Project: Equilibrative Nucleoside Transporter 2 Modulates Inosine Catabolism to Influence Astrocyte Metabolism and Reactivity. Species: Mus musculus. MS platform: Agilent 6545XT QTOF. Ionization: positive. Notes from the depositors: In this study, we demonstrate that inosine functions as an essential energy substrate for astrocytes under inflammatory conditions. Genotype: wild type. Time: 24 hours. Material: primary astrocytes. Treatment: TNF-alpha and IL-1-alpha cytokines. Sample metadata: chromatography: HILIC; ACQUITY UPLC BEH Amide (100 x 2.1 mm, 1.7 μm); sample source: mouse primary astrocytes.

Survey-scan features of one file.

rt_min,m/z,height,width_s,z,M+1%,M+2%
0.82,480.156,9.2e2,2,-,-,-
0.82,281.051,9.0e2,3,-,-,-
0.82,149.045,8.1e2,2,-,-,-
0.82,485.289,8.0e2,2,-,-,-
0.82,228.195,7.6e2,3,-,-,-
0.82,646.371,6.6e2,2,-,-,-
0.82,149.023,5.4e2,21,-,-,-
0.82,355.069,4.9e2,2,-,-,-
0.82,79.054,3.7e2,8,-,-,-
0.82,123.092,3.3e2,4,-,-,-
0.83,392.254,7.6e2,2,-,-,-
0.83,113.060,7.3e2,3,-,-,-
0.84,135.081,1.4e3,3,-,-,-
0.84,281.138,1.3e3,2,-,-,-
0.84,91.054,8.3e2,3,-,-,-
0.84,142.122,4.8e2,3,-,-,-
0.84,107.086,4.5e2,7,-,-,-
0.84,397.200,2.9e2,2,-,-,-
0.85,604.944,1.0e3,9,-,-,-
0.85,372.976,9.1e2,10,-,-,-
0.85,725.921,7.8e2,9,-,-,-
0.85,955.891,7.7e2,9,-,-,-
0.85,489.959,7.4e2,12,-,-,-
0.85,840.906,7.1e2,10,-,-,-
0.85,959.885,6.7e2,9,-,-,-
0.85,1076.867,6.4e2,10,-,-,-
0.85,606.941,5.6e2,8,-,-,-
0.85,1072.873,5.6e2,8,-,-,-
0.85,1191.852,3.9e2,7,-,-,-
0.85,719.929,1.1e3,9,-,-,-
0.85,387.192,1.0e3,3,-,-,-
0.85,1074.870,8.2e2,9,-,-,-
0.85,842.902,4.9e2,7,-,-,-
0.85,1193.849,3.0e2,7,-,-,-
0.89,836.911,3.2e2,5,-,-,-
0.90,142.035,4.5e2,4,-,-,-
0.90,957.888,8.8e2,10,-,-,-
0.90,190.126,4.4e2,3,-,-,-
0.90,1078.864,3.8e2,7,-,-,-
0.91,251.999,1.0e3,18,-,-,-
